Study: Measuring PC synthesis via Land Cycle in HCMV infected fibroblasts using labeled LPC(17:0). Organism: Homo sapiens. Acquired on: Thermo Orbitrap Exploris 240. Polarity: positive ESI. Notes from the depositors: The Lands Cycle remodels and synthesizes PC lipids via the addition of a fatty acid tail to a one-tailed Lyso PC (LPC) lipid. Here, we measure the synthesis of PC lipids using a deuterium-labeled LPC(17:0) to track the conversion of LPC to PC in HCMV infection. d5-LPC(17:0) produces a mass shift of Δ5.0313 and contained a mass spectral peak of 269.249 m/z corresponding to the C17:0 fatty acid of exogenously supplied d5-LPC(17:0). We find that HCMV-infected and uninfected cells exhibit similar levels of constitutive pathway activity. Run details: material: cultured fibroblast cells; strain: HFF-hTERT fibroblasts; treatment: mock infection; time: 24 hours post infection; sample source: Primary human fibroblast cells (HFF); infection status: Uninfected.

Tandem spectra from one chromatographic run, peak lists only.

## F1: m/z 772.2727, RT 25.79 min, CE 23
productMz = [83.004,151.973,173.151,179.156,525.740,544.788]
intensity = [97.4,88.3,89.7,82.1,88.9,100.0]

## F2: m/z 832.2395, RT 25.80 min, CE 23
productMz = [96.913,107.967,128.997,208.873,221.067,221.084,239.095,281.051,299.062,355.070,415.039,429.090,502.775,699.665]
intensity = [6.9,8.6,7.4,7.0,7.0,18.2,12.3,12.9,25.6,100.0,9.9,17.5,7.9,8.7]

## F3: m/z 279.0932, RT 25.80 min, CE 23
productMz = [118.091,144.129,228.956,228.971,279.093]
intensity = [4.6,6.3,8.7,17.9,100.0]

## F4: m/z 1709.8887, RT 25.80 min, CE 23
productMz = [209.665,539.816,882.327,1469.457,1510.258]
intensity = [82.1,89.6,98.8,85.1,100.0]

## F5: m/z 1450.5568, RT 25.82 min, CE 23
productMz = [194.782,228.966,378.374,443.003,450.324,604.496,795.435,993.485]
intensity = [28.1,100.0,29.6,24.7,23.9,23.7,26.8,27.9]

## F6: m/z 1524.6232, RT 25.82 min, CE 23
productMz = [166.834,322.468,342.803,430.151]
intensity = [85.4,100.0,86.0,85.4]

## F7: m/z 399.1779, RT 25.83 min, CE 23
productMz = [87.954,330.762,346.676,399.178]
intensity = [2.4,2.3,2.3,100.0]

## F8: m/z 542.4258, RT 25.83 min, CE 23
productMz = [60.004,66.985,182.829,185.981,462.185]
intensity = [75.1,68.3,72.9,76.9,100.0]

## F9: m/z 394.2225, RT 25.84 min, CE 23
productMz = [73.908,80.915,159.148]
intensity = [77.6,97.9,100.0]

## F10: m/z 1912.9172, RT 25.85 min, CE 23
productMz = [164.948,192.517,467.345,827.961,984.141,1553.042,1610.032,1727.168,1863.884]
intensity = [75.7,77.1,72.7,80.9,78.3,74.0,100.0,92.0,81.0]

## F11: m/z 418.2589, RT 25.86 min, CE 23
productMz = [195.054,228.962,341.049,408.359]
intensity = [52.4,100.0,63.1,64.6]

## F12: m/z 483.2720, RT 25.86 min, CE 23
productMz = [76.873,88.978,98.123,109.881,228.972,229.257,276.147]
intensity = [89.5,100.0,78.0,93.5,98.4,92.7,80.9]

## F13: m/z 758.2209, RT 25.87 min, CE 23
productMz = [80.948,149.045,167.056,202.089,221.085,239.095,281.051,294.692,295.104,299.062,299.082,341.018,355.070,359.028,415.037,429.089,503.107,758.216]
intensity = [10.1,10.8,9.4,10.0,15.7,13.2,35.6,6.0,10.8,100.0,8.8,12.6,47.1,32.9,52.3,51.8,59.3,6.3]

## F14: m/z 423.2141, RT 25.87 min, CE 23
productMz = [51.943,54.893,69.092,200.060,423.214]
intensity = [5.4,5.0,5.2,5.0,100.0]

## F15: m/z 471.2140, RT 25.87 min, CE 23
productMz = [88.978,91.021,101.037,108.942,142.141,202.089,239.220,471.213]
intensity = [21.1,15.5,15.1,19.2,18.1,29.9,15.4,100.0]

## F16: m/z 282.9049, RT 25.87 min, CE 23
productMz = [66.042,90.876,198.066,228.971,237.996,256.035]
intensity = [27.5,26.4,29.5,100.0,24.1,25.4]

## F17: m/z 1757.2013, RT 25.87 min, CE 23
productMz = [161.789,202.089,213.590,268.640,300.776,513.593,639.214,762.614,1041.925,1181.053]
intensity = [58.8,100.0,46.8,55.8,49.0,47.2,47.2,57.3,61.2,52.1]

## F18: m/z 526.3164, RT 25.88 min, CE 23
productMz = [64.911,113.137,119.016,195.864,228.969,253.901,452.023]
intensity = [89.9,98.5,95.7,89.8,92.2,85.5,100.0]

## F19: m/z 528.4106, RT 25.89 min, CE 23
productMz = [79.935,153.962,173.059,400.103]
intensity = [79.3,80.7,74.6,100.0]

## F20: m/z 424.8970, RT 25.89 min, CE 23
productMz = [54.017,87.954,95.069,98.858,194.990,202.090,418.072]
intensity = [44.5,46.9,50.9,56.7,48.2,100.0,58.7]

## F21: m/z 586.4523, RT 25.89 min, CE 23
productMz = [195.975,202.077,228.962,252.067,269.045,403.163]
intensity = [15.9,100.0,14.6,16.9,16.6,14.8]

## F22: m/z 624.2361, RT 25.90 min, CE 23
productMz = [110.954,145.841,202.078,203.082,219.913,264.215]
intensity = [16.0,16.0,100.0,22.6,18.0,15.3]

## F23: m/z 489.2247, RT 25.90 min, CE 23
productMz = [57.016,86.985,107.104,108.849,202.078,228.967,377.660,387.328,463.820,489.225]
intensity = [4.4,5.1,4.6,5.1,27.4,23.5,5.1,5.3,4.7,100.0]

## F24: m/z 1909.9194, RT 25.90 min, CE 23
productMz = [164.418,202.078,227.809,265.342,301.563,341.947,1044.542,1670.624]
intensity = [19.7,100.0,18.6,22.3,22.9,21.5,28.7,21.7]

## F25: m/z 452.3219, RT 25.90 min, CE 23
productMz = [68.938,85.956,88.978,199.218,199.235,202.078,261.842]
intensity = [20.4,17.7,28.8,15.0,16.8,100.0,17.6]

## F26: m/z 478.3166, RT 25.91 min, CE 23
productMz = [56.936,81.908,90.954,202.078,203.082,228.960,447.365,465.233]
intensity = [17.5,17.2,18.8,100.0,16.8,48.9,18.7,17.9]

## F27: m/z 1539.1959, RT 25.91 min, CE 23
productMz = [202.078,523.325,907.463,1105.821]
intensity = [100.0,24.3,27.4,27.0]

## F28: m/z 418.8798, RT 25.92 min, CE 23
productMz = [202.078,202.159,203.083,235.151,308.922]
intensity = [100.0,14.3,23.8,20.0,20.4]

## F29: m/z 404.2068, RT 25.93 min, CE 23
productMz = [67.001,103.134,202.078,213.926,267.869,270.887,282.945,397.737]
intensity = [19.1,18.7,100.0,21.5,19.9,19.2,18.4,20.4]

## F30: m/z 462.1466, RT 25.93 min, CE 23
productMz = [58.986,125.071,157.080,195.146,202.078,203.081,219.743,226.890,228.964,339.160,381.271]
intensity = [15.5,16.7,16.5,17.3,100.0,18.7,16.5,15.0,15.2,16.1,17.4]

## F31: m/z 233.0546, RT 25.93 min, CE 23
productMz = [63.972,183.987,202.078,233.055]
intensity = [15.9,16.3,92.9,100.0]

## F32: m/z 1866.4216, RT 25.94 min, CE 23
productMz = [490.724,692.525,847.480,1178.105,1369.820,1532.421,1732.802,1797.849]
intensity = [77.8,83.9,86.6,89.2,80.9,89.6,100.0,93.0]

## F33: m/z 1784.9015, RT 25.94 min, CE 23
productMz = [197.873,261.079,273.636,419.878,463.271,705.348,828.462,950.723,1039.408,1291.253,1710.981]
intensity = [83.9,82.4,81.7,92.3,84.8,88.3,89.1,100.0,87.7,85.2,90.9]

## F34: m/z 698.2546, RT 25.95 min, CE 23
productMz = [95.119,138.166,154.114,210.178,228.959,257.032,527.699]
intensity = [95.6,93.5,100.0,80.3,91.0,99.0,89.6]

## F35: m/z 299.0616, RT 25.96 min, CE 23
productMz = [85.985,91.044,181.072,225.128]
intensity = [75.7,75.6,100.0,90.3]

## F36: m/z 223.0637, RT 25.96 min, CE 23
productMz = [138.162,202.089,202.207,223.064]
intensity = [14.8,31.9,15.1,100.0]

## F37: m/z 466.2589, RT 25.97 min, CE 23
productMz = [50.905,201.069,268.325,288.833,327.305]
intensity = [82.4,80.9,86.5,82.2,100.0]

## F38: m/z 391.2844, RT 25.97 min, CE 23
productMz = [80.886,91.125,98.913,105.093,177.052,205.850,228.969,248.001,387.455]
intensity = [71.9,65.7,64.6,55.5,63.9,53.9,100.0,61.2,60.3]

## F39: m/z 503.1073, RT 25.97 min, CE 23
productMz = [89.029,89.942,226.188,236.163,260.902,281.051,299.062,331.091,415.038]
intensity = [28.4,35.9,40.6,36.2,33.9,53.7,89.5,32.6,100.0]

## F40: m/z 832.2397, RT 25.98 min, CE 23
productMz = [88.978,100.887,161.949,202.089,239.096,281.051,299.061,355.070,359.028,415.036,424.078,429.090,491.411,503.109,520.896]
intensity = [10.7,7.4,7.8,16.2,9.0,10.8,19.2,100.0,9.9,14.6,8.4,13.5,8.9,9.3,9.5]

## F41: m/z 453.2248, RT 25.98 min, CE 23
productMz = [61.091,169.919,228.967,453.225]
intensity = [16.7,17.5,35.4,100.0]

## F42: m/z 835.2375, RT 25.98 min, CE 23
productMz = [103.126,355.071,356.072,358.067,425.664]
intensity = [53.5,100.0,65.2,55.0,63.9]

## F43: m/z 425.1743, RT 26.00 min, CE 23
productMz = [52.053,61.081,233.835,342.904,425.176]
intensity = [27.8,30.1,30.1,39.4,100.0]

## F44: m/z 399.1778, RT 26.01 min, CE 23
productMz = [64.068,88.978,101.939,111.908,170.926,202.090,306.842,330.407,337.215,375.435,376.214,399.178]
intensity = [1.7,2.1,2.1,2.1,2.0,4.1,2.2,2.0,1.9,2.1,2.1,100.0]

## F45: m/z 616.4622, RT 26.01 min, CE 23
productMz = [93.985,95.094,113.054,123.167,133.946,363.072]
intensity = [88.9,82.0,96.6,97.6,100.0,98.8]

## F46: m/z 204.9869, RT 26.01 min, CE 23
productMz = [60.987,88.978,135.102,165.793,180.211,202.090,204.987]
intensity = [10.0,20.3,11.3,10.9,11.1,20.1,100.0]

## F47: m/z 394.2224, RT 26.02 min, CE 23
productMz = [59.635,87.522,101.882,138.617,255.551,259.470]
intensity = [83.1,87.8,87.5,100.0,83.4,87.4]

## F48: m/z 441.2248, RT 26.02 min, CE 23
productMz = [72.030,79.957,80.972,88.978,228.966,336.936,441.224]
intensity = [3.0,2.9,3.5,3.8,4.1,3.3,100.0]

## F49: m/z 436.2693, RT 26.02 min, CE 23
productMz = [61.947,113.984,159.843,168.868,202.089,306.081,320.853,388.255,419.350]
intensity = [50.2,49.9,53.8,49.8,100.0,50.6,53.0,56.1,57.8]

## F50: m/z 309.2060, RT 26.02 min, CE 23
productMz = [61.045,96.019,162.131,202.089,228.966,228.979]
intensity = [19.8,19.9,20.8,32.2,100.0,20.6]

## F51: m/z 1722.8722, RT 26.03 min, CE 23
productMz = [161.709,175.596,202.089,228.966,289.312,319.673,329.330,344.146,521.932,756.076,1002.167,1257.772]
intensity = [67.9,64.9,100.0,74.9,67.3,70.4,61.1,63.1,63.1,73.9,71.0,66.1]

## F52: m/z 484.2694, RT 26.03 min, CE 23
productMz = [202.089,228.961,372.323,484.273]
intensity = [44.6,28.3,20.9,100.0]

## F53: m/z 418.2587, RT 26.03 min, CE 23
productMz = [51.335,62.059,66.704,75.566,80.549,88.978,94.688,127.036,178.634]
intensity = [54.9,66.4,64.6,66.8,70.9,100.0,60.5,59.3,59.4]

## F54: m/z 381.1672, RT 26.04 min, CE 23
productMz = [56.067,89.888,93.926,202.089,269.322,381.167]
intensity = [6.4,6.5,6.1,14.0,6.9,100.0]

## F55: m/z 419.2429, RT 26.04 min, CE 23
productMz = [88.978,110.910,180.805,202.089,330.956,332.732,382.099,396.715]
intensity = [58.7,57.2,54.3,100.0,80.9,56.5,61.5,52.2]

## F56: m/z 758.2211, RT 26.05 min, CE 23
productMz = [80.948,107.967,149.045,167.056,202.089,221.085,225.043,239.095,281.051,299.062,299.082,341.019,355.070,359.028,415.036,429.088,469.383,503.107]
intensity = [5.1,8.3,11.9,8.1,10.3,13.8,6.8,19.2,30.2,100.0,6.0,12.6,39.6,33.3,38.4,61.9,6.4,50.8]

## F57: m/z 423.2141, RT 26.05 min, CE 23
productMz = [101.091,117.028,127.957,132.153,138.113,139.987,228.969,423.214]
intensity = [5.7,7.1,6.1,5.5,5.6,5.5,16.4,100.0]

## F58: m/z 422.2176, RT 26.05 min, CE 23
productMz = [67.628,92.603,100.388,139.141,247.330,276.906,365.314]
intensity = [75.3,83.2,89.8,78.5,87.0,78.5,100.0]

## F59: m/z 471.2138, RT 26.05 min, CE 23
productMz = [51.976,125.081,176.815,370.248,471.212]
intensity = [13.2,13.0,13.5,14.8,100.0]

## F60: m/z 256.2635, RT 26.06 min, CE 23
productMz = [200.062,209.193,256.263]
intensity = [0.8,0.6,100.0]

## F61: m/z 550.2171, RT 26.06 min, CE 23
productMz = [60.962,64.093,65.886,228.966,313.148,335.991]
intensity = [19.6,22.1,19.6,100.0,19.8,21.1]

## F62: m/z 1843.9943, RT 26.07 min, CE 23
productMz = [151.818,176.603,188.496,198.428,242.834,248.983,264.495,283.283,331.163,410.044,1480.353,1501.325]
intensity = [72.9,81.8,81.3,85.4,85.1,78.3,92.9,82.6,77.4,90.1,100.0,91.4]

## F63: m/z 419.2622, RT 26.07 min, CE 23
productMz = [51.376,54.098,58.678,61.370,83.718,129.293,147.870,247.731]
intensity = [81.7,100.0,99.9,89.2,96.5,96.0,89.9,92.9]

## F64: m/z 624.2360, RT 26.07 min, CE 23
productMz = [66.999,103.027,160.844,389.755,546.784,619.356]
intensity = [82.1,92.7,92.8,89.7,100.0,85.7]

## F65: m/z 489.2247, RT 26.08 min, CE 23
productMz = [185.080,228.969,252.911,254.790,366.314,489.225]
intensity = [6.8,6.8,5.9,5.3,6.0,100.0]

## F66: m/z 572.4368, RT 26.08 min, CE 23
productMz = [90.195,91.853,93.806,97.175,113.765,127.793,130.401,202.089,228.965]
intensity = [50.0,44.9,60.4,59.3,50.0,54.1,53.4,89.3,100.0]

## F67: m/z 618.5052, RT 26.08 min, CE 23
productMz = [69.118,103.303,110.985,145.720,150.562,158.541,165.685,452.726,479.032]
intensity = [80.4,85.2,78.1,77.5,85.6,85.8,96.2,89.6,100.0]

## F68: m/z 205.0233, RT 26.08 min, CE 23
productMz = [54.003,88.978,205.023]
intensity = [11.3,20.7,100.0]

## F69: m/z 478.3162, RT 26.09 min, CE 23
productMz = [71.076,104.920,112.034,184.168,228.970,272.026]
intensity = [61.6,56.5,71.7,57.3,100.0,66.9]

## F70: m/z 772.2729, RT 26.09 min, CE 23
productMz = [80.948,84.109,137.162,144.047,202.089,246.192,259.838,345.718,407.162,541.664,578.603,671.547]
intensity = [88.8,61.4,68.8,58.7,100.0,62.6,58.9,56.6,66.7,66.1,62.0,70.6]

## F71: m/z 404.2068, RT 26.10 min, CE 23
productMz = [51.986,88.978,167.068,182.778,247.277,305.273,351.130,382.173]
intensity = [77.3,100.0,77.4,91.4,82.7,75.0,70.3,79.7]

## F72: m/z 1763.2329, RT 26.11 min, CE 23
productMz = [206.655,246.966,286.864,291.915,384.704,410.477,529.628,1408.338]
intensity = [73.7,69.6,76.8,83.7,60.6,84.8,78.8,100.0]

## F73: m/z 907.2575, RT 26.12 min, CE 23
productMz = [143.866,202.257,215.108,228.971,237.086,280.865,813.910,845.337]
intensity = [75.9,83.0,80.5,100.0,81.0,89.2,80.7,89.7]

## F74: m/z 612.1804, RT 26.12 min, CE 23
productMz = [202.090,228.965,236.232,239.095,245.806,264.907,272.868,355.070,358.068,557.547]
intensity = [77.5,64.1,36.9,40.6,41.1,36.1,35.4,51.3,100.0,45.3]
